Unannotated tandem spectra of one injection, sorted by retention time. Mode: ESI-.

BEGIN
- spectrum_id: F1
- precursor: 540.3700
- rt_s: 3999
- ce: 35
# m/z|rel. int.
480.436|100.0
END

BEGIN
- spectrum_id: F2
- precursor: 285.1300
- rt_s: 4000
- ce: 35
# m/z|rel. int.
267.193|100.0
241.177|37.0
269.283|15.1
270.274|14.4
223.198|8.6
211.001|6.0
251.091|5.2
213.161|4.8
247.073|4.2
257.188|3.8
133.162|3.7
171.069|3.7
256.042|3.7
248.976|3.7
201.879|3.3
215.040|3.1
214.220|3.0
END

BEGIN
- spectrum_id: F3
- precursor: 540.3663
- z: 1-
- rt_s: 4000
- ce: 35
# m/z|rel. int.
480.434|100.0
END

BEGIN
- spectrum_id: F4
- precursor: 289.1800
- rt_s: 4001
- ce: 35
# m/z|rel. int.
271.210|100.0
END

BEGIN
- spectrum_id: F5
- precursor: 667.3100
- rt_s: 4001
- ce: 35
# m/z|rel. int.
599.367|100.0
621.233|3.9
629.136|3.6
587.126|3.0
END

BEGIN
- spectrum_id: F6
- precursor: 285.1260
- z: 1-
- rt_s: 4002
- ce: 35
# m/z|rel. int.
267.090|100.0
268.085|12.7
270.128|12.4
223.223|7.7
269.196|6.6
225.115|6.1
249.147|5.4
92.905|5.3
238.989|4.1
247.017|4.1
155.036|3.7
228.902|3.3
END

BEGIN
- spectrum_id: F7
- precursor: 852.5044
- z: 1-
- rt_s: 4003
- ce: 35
# m/z|rel. int.
793.512|100.0
781.440|5.4
701.548|5.4
833.913|3.7
END

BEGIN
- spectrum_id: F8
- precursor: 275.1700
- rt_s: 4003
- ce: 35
# m/z|rel. int.
257.173|100.0
259.152|3.1
END

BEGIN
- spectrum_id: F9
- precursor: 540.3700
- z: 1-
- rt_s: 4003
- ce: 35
# m/z|rel. int.
480.413|100.0
END

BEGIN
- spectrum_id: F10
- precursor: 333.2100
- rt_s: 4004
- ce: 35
# m/z|rel. int.
315.275|100.0
271.322|13.4
255.285|8.8
297.236|8.6
299.197|4.9
289.028|4.1
END

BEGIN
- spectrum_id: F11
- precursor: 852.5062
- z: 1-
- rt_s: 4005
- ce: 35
# m/z|rel. int.
793.639|100.0
793.028|34.8
781.507|12.9
701.606|12.9
669.339|7.8
713.691|4.0
806.123|3.9
599.127|3.8
833.827|3.3
719.115|3.3
END

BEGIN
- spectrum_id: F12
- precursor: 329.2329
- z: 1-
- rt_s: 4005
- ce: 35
# m/z|rel. int.
171.143|100.0
311.332|96.6
201.133|69.9
314.238|32.1
293.309|30.3
275.266|20.7
285.214|16.9
213.222|7.2
231.114|6.1
164.876|4.8
125.087|4.4
211.183|4.3
315.285|4.1
313.243|3.9
139.117|3.6
END

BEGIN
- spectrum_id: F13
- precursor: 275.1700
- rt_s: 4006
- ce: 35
# m/z|rel. int.
257.156|100.0
259.130|3.9
END

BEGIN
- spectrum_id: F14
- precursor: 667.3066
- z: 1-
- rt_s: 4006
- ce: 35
# m/z|rel. int.
599.369|100.0
516.220|5.4
END

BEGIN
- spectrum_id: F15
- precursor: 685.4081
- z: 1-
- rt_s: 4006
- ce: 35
# m/z|rel. int.
667.559|100.0
437.234|51.0
320.207|16.2
600.361|13.4
550.721|6.7
650.406|5.5
596.249|4.6
348.105|3.4
641.080|3.4
639.089|3.3
END

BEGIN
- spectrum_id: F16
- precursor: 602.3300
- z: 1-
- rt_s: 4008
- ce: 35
# m/z|rel. int.
283.292|100.0
284.343|89.4
285.296|74.4
421.354|68.8
420.414|47.8
241.006|39.0
317.137|36.7
315.101|31.1
316.103|29.8
419.322|23.6
242.937|23.0
242.075|14.8
286.226|11.5
583.629|7.6
422.394|3.7
584.931|3.7
END

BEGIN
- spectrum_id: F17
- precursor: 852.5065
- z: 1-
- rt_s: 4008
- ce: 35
# m/z|rel. int.
793.570|100.0
792.822|15.9
701.610|12.5
816.189|7.7
375.223|3.0
END

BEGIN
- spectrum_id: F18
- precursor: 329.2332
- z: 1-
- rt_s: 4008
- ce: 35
# m/z|rel. int.
171.075|100.0
201.200|84.9
311.283|84.5
293.324|30.4
275.209|22.9
314.186|21.2
285.215|10.1
213.245|7.1
243.047|4.6
299.057|4.5
309.147|4.1
155.124|3.7
139.092|3.6
199.106|3.6
183.155|3.6
211.092|3.5
END

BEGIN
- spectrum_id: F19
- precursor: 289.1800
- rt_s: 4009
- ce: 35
# m/z|rel. int.
271.263|100.0
273.177|4.2
END

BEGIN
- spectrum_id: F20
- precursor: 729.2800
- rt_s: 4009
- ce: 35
# m/z|rel. int.
683.360|100.0
693.192|30.2
685.451|25.1
691.496|13.4
644.813|11.4
711.258|10.7
695.073|8.5
641.439|8.4
719.889|7.5
651.155|6.8
567.180|6.7
554.178|6.4
699.802|6.0
609.348|5.7
701.775|5.5
682.699|5.4
653.277|4.6
590.911|4.6
END

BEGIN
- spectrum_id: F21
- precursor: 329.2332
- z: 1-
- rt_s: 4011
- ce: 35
# m/z|rel. int.
171.081|100.0
201.057|88.4
311.324|73.7
293.257|31.7
313.994|21.9
275.244|13.8
211.120|7.4
199.235|7.0
231.251|5.1
168.921|4.2
125.071|4.2
309.255|4.0
284.764|3.9
213.076|3.4
END

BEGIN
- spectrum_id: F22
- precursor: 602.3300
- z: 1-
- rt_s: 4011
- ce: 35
# m/z|rel. int.
283.352|100.0
284.297|90.0
285.329|77.9
421.361|55.8
241.009|50.9
317.111|40.3
420.471|39.6
316.148|36.6
315.181|33.4
243.066|28.1
419.267|22.7
242.055|16.5
422.341|7.4
224.056|4.3
335.133|3.8
558.149|3.2
318.140|3.2
439.497|3.2
END

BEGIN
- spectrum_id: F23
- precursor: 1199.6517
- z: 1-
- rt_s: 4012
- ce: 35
# m/z|rel. int.
1079.225|100.0
1136.297|61.0
841.340|43.1
1153.801|35.8
1181.232|34.0
624.960|19.7
END

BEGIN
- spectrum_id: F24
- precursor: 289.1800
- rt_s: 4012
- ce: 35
# m/z|rel. int.
271.290|100.0
END

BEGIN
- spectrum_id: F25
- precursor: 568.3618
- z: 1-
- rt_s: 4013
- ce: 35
# m/z|rel. int.
508.443|100.0
END

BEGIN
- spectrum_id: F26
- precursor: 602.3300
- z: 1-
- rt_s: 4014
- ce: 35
# m/z|rel. int.
284.265|100.0
283.346|86.7
421.327|62.9
317.175|53.1
240.981|51.1
243.018|37.3
315.105|33.8
316.141|26.7
419.454|20.9
242.057|19.6
440.500|6.8
286.266|5.6
563.890|5.0
222.958|4.4
556.012|3.5
439.165|3.3
422.459|3.3
566.079|3.3
END

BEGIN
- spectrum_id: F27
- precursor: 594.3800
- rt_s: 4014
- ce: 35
# m/z|rel. int.
534.447|100.0
547.832|9.9
576.361|4.7
550.127|4.4
223.264|3.7
END

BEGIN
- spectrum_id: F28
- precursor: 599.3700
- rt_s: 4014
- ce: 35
# m/z|rel. int.
419.289|100.0
315.146|87.5
241.053|82.3
223.097|9.0
437.314|4.1
END

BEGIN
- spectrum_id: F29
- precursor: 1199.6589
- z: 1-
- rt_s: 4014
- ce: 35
# m/z|rel. int.
1190.306|100.0
926.543|85.0
1182.303|63.6
1181.200|41.2
1145.272|33.0
1155.059|32.2
1140.309|10.7
END

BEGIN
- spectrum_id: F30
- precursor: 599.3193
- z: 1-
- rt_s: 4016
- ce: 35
# m/z|rel. int.
284.287|100.0
420.282|63.3
283.354|58.9
315.117|39.1
240.982|35.6
419.317|21.4
316.166|19.4
242.041|14.0
421.381|5.7
222.968|4.8
317.057|4.1
END

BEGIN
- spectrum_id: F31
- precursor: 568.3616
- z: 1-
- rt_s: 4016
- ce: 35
# m/z|rel. int.
508.441|100.0
END

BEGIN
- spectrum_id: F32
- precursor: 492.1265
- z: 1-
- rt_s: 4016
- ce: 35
# m/z|rel. int.
456.249|100.0
454.252|45.3
455.229|21.9
457.306|3.3
END

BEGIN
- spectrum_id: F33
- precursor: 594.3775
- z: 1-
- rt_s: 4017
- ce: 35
# m/z|rel. int.
534.445|100.0
565.453|3.3
END

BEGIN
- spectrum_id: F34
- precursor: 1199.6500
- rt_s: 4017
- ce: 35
# m/z|rel. int.
1153.141|100.0
1006.685|64.3
1104.892|47.5
1035.940|45.8
1100.626|41.8
1033.318|41.1
830.430|20.4
1059.966|19.0
END

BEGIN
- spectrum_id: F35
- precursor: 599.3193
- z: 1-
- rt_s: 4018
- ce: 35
# m/z|rel. int.
284.283|100.0
283.294|58.6
420.292|53.4
241.020|36.7
315.112|36.0
419.299|18.3
316.090|17.1
242.066|9.1
317.179|5.8
223.119|4.7
421.267|4.7
END

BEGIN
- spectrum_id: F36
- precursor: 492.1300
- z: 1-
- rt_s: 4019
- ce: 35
# m/z|rel. int.
456.323|100.0
454.182|44.5
455.276|17.6
457.272|3.2
END

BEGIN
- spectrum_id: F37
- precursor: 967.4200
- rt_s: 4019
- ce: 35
# m/z|rel. int.
948.881|100.0
827.485|79.2
931.578|60.9
949.733|52.8
889.061|44.2
952.621|42.6
637.028|37.9
787.000|35.5
548.276|29.0
823.986|28.0
944.968|24.3
909.891|22.8
593.670|12.4
912.532|11.7
921.006|10.7
END

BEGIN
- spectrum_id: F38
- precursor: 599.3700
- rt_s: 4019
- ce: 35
# m/z|rel. int.
419.326|100.0
315.148|94.4
241.037|91.7
223.126|8.1
END

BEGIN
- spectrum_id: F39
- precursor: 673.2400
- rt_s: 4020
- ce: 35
# m/z|rel. int.
599.517|100.0
641.357|39.7
609.484|24.7
629.226|10.1
626.913|9.7
655.420|9.5
310.820|7.9
637.222|7.7
458.464|4.9
628.301|4.1
502.110|3.6
311.750|3.5
585.462|3.2
472.244|3.2
478.011|3.2
END

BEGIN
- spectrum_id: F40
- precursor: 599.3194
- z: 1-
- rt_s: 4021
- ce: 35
# m/z|rel. int.
283.282|100.0
419.370|36.5
241.027|31.5
315.061|28.3
END

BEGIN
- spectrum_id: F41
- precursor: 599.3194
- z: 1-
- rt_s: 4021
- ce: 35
# m/z|rel. int.
284.308|100.0
283.343|69.2
420.278|65.0
241.040|45.5
315.044|42.9
316.159|32.5
419.334|19.9
242.083|12.8
223.029|6.3
421.430|5.2
END

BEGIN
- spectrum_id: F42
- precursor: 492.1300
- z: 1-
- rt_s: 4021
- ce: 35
# m/z|rel. int.
456.215|100.0
454.220|49.6
455.207|16.1
448.137|4.6
386.257|3.4
445.430|3.1
430.232|3.0
END

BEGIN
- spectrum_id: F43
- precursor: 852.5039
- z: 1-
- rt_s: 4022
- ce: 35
# m/z|rel. int.
793.462|100.0
794.530|70.0
702.516|7.9
701.586|5.5
706.303|4.2
781.451|3.9
714.566|3.8
669.544|3.1
END

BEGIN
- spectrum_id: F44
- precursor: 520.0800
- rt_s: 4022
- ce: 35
# m/z|rel. int.
484.239|100.0
482.125|55.8
483.445|15.6
488.269|13.2
446.368|12.8
502.043|11.8
448.355|10.9
505.086|8.3
473.112|8.2
433.183|6.9
504.221|5.1
473.874|4.9
490.074|4.7
447.135|4.2
475.482|4.0
323.150|3.6
END

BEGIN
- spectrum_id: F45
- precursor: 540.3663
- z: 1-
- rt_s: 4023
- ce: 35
# m/z|rel. int.
480.458|100.0
503.943|3.5
END

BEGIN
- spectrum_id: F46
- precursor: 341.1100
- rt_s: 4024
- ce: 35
# m/z|rel. int.
323.333|100.0
326.188|50.4
305.010|30.7
322.316|26.4
178.943|25.0
296.976|19.5
325.281|18.2
161.084|12.3
313.310|10.3
118.919|9.9
143.042|8.1
277.915|7.4
235.117|6.8
324.374|6.6
295.100|6.3
112.929|6.1
122.860|5.8
220.850|5.2
END

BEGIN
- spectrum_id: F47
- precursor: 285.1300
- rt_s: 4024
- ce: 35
# m/z|rel. int.
267.061|100.0
241.245|27.6
269.246|15.8
249.046|11.7
267.867|11.6
223.181|5.2
239.078|5.1
270.115|4.8
221.140|3.1
END

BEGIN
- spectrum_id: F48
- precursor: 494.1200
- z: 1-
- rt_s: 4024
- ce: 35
# m/z|rel. int.
456.206|100.0
458.185|76.9
457.348|34.5
455.492|19.4
475.898|8.5
449.383|5.0
447.404|5.0
343.241|4.1
479.253|4.0
450.087|3.9
448.366|3.5
478.548|3.1
464.138|3.1
283.340|3.0
END

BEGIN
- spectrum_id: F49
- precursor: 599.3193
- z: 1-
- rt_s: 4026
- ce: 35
# m/z|rel. int.
283.282|100.0
419.278|41.1
315.166|36.7
241.065|28.2
END

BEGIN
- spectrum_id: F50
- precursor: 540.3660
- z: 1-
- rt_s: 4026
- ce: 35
# m/z|rel. int.
480.456|100.0
END

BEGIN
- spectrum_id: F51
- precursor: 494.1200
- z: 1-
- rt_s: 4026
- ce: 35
# m/z|rel. int.
456.222|100.0
458.266|48.1
457.432|26.7
455.278|16.5
297.366|5.7
END

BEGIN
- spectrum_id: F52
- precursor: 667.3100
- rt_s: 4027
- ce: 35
# m/z|rel. int.
599.475|100.0
623.295|4.9
END

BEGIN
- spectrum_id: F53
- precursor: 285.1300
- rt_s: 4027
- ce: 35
# m/z|rel. int.
267.200|100.0
241.210|46.5
270.187|21.1
269.172|12.6
238.968|9.6
248.984|7.8
242.185|3.8
199.096|3.5
265.214|3.4
169.043|3.2
210.955|3.1
END

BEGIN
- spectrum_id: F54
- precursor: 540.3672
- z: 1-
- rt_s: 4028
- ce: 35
# m/z|rel. int.
480.534|100.0
END

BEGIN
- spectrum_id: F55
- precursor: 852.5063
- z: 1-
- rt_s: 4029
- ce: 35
# m/z|rel. int.
793.436|100.0
781.543|6.9
701.591|6.2
669.653|4.3
713.564|3.2
END

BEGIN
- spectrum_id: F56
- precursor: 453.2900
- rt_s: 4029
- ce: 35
# m/z|rel. int.
407.408|100.0
200.928|7.6
END

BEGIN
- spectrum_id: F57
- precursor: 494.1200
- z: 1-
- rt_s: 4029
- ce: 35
# m/z|rel. int.
456.256|100.0
458.252|70.7
457.251|16.2
455.294|8.6
421.341|5.0
450.454|4.2
476.478|3.1
END

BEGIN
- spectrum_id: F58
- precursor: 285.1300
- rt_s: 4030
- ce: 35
# m/z|rel. int.
267.069|100.0
241.257|39.7
270.111|13.4
268.090|10.8
249.074|8.1
269.155|6.7
239.291|4.9
END

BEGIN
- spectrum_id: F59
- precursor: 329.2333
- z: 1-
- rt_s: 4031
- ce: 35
# m/z|rel. int.
311.241|100.0
201.140|46.5
293.319|45.3
211.159|39.9
171.125|33.0
275.211|26.0
199.151|19.2
169.030|11.0
181.080|10.0
285.082|9.0
314.251|8.6
231.237|6.3
267.204|5.8
193.043|5.7
227.137|5.2
229.206|5.0
197.034|5.0
313.108|3.6
END

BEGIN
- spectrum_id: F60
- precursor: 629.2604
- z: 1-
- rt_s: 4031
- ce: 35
# m/z|rel. int.
478.378|100.0
432.269|86.9
585.322|86.6
476.104|66.5
553.277|61.4
597.402|36.0
477.220|21.3
611.193|18.4
372.296|13.2
416.220|10.3
433.368|9.6
491.393|5.8
593.466|5.6
535.140|5.4
328.366|5.1
448.268|4.6
584.645|4.4
610.262|4.4
END

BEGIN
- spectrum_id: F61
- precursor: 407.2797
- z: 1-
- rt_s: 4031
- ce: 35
# m/z|rel. int.
389.398|100.0
390.348|9.1
371.329|7.2
310.909|4.2
END

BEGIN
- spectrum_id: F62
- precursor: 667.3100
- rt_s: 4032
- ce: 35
# m/z|rel. int.
599.392|100.0
621.194|5.0
586.709|4.5
END

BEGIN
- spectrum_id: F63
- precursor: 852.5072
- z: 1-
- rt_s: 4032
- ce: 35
# m/z|rel. int.
793.523|100.0
701.586|6.3
792.418|4.9
713.586|3.6
781.452|3.4
END

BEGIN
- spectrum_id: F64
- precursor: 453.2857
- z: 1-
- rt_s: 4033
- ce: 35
# m/z|rel. int.
407.410|100.0
200.903|3.4
END

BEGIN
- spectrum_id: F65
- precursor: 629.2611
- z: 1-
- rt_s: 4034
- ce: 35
# m/z|rel. int.
476.164|100.0
585.293|87.5
432.238|79.9
478.322|63.6
553.306|55.8
597.356|25.2
535.371|15.5
477.151|13.3
541.301|9.7
416.196|9.2
611.295|7.8
567.644|6.3
491.223|5.1
583.335|4.0
591.220|3.7
508.446|3.6
433.421|3.6
372.332|3.2
END

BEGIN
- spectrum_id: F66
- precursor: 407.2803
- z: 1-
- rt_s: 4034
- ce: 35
# m/z|rel. int.
389.314|100.0
390.380|9.5
371.308|5.9
387.308|5.6
END

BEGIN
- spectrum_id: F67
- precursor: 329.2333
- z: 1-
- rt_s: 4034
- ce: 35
# m/z|rel. int.
311.190|100.0
171.129|42.3
293.201|39.6
201.149|31.7
275.326|29.1
211.129|22.9
199.079|17.2
285.219|13.2
169.026|12.8
197.077|6.6
227.109|6.2
313.286|5.3
193.114|4.8
165.199|3.2
END

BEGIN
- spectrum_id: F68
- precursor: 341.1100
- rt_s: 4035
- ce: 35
# m/z|rel. int.
178.986|100.0
112.955|29.1
323.351|19.4
160.992|18.0
142.959|17.9
326.168|13.7
297.047|12.1
118.941|10.6
281.044|8.0
100.956|6.3
325.153|6.0
283.097|5.1
130.843|5.0
305.163|4.4
END

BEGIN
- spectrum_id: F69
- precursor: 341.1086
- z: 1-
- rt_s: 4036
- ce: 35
# m/z|rel. int.
179.004|100.0
161.006|24.7
112.910|21.8
142.956|20.1
323.290|15.9
118.916|13.7
296.989|11.1
130.833|8.3
326.205|7.8
100.954|6.8
325.203|5.0
294.927|4.8
124.947|4.8
322.361|4.2
305.128|3.9
281.085|3.5
303.162|3.2
END

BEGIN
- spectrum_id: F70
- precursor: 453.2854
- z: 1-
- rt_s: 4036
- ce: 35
# m/z|rel. int.
407.348|100.0
END

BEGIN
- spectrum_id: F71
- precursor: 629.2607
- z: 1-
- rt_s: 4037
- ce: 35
# m/z|rel. int.
585.251|100.0
478.247|98.7
432.237|92.5
476.117|71.7
553.240|64.9
597.328|31.7
477.216|16.0
535.355|15.5
593.192|9.9
491.334|9.2
416.300|7.9
372.137|7.1
433.206|7.1
611.285|6.2
583.138|4.6
540.154|4.1
460.342|4.0
END

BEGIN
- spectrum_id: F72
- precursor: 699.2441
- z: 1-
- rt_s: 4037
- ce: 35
# m/z|rel. int.
653.295|100.0
652.591|11.2
END

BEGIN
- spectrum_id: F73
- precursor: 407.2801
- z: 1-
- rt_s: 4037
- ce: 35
# m/z|rel. int.
389.314|100.0
390.345|8.1
371.235|5.6
387.338|4.3
END

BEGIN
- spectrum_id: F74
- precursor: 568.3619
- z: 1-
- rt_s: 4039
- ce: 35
# m/z|rel. int.
508.417|100.0
532.200|5.5
END

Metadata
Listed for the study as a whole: food metagenome, blank sample
Instrument: LTQ-FT (Thermo Fisher Scientific)
Sample: food: Pork sausage Vienna; organism: food metagenome
Study: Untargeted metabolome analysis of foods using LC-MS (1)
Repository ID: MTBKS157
